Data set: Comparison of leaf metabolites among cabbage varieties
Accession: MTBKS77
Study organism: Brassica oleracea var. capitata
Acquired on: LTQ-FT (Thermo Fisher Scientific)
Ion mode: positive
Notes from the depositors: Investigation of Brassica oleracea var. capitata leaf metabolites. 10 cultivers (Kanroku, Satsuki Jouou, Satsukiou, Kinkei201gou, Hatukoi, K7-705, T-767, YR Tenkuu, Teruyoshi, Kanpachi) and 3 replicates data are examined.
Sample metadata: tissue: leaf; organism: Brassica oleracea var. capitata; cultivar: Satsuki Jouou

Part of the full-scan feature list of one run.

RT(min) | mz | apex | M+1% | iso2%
51.44 | 1107.708 | 6.1e3 | - | -
51.47 | 376.051 | 1.1e4 | - | -
51.47 | 1439.018 | 1.1e4 | - | -
51.47 | 1119.769 | 8.8e3 | - | -
51.47 | 1140.737 | 8.0e3 | - | -
51.50 | 734.532 | 7.8e3 | - | -
51.53 | 309.998 | 2.3e4 | - | -
51.53 | 1176.196 | 2.0e4 | - | -
51.53 | 811.401 | 1.1e4 | - | -
51.53 | 727.336 | 8.3e3 | - | -
51.53 | 1123.428 | 7.2e3 | - | -
51.56 | 1177.697 | 1.3e4 | - | -
51.56 | 710.484 | 9.4e3 | - | -
51.56 | 850.206 | 5.9e3 | - | -
51.59 | 1083.621 | 9.2e3 | - | -
51.62 | 1372.379 | 1.5e4 | - | -
51.62 | 1088.519 | 1.1e4 | - | -
51.62 | 555.175 | 1.1e4 | - | -
51.62 | 610.307 | 1.1e4 | - | -
51.62 | 496.117 | 6.0e3 | - | -
51.66 | 1124.721 | 4.9e4 | - | -
51.66 | 643.588 | 1.9e4 | - | -
51.66 | 732.466 | 6.9e3 | - | -
51.68 | 377.032 | 1.8e4 | - | -
51.68 | 610.259 | 1.6e4 | - | -
51.68 | 999.290 | 1.4e4 | - | -
51.71 | 570.458 | 2.4e4 | 45 | -
51.71 | 539.618 | 1.5e4 | - | -
51.71 | 359.750 | 1.5e4 | - | -
51.71 | 269.812 | 1.3e4 | - | -
51.74 | 641.271 | 1.7e4 | - | -
51.74 | 1139.574 | 1.7e4 | - | -
51.74 | 644.591 | 1.4e4 | - | -
51.74 | 724.462 | 8.2e3 | - | -
51.74 | 628.209 | 7.5e3 | - | -
51.74 | 497.110 | 5.9e3 | - | -
51.77 | 377.047 | 1.4e4 | - | -
51.77 | 311.995 | 1.2e4 | - | -
51.77 | 852.248 | 1.2e4 | - | -
51.80 | 1125.618 | 2.0e4 | - | -
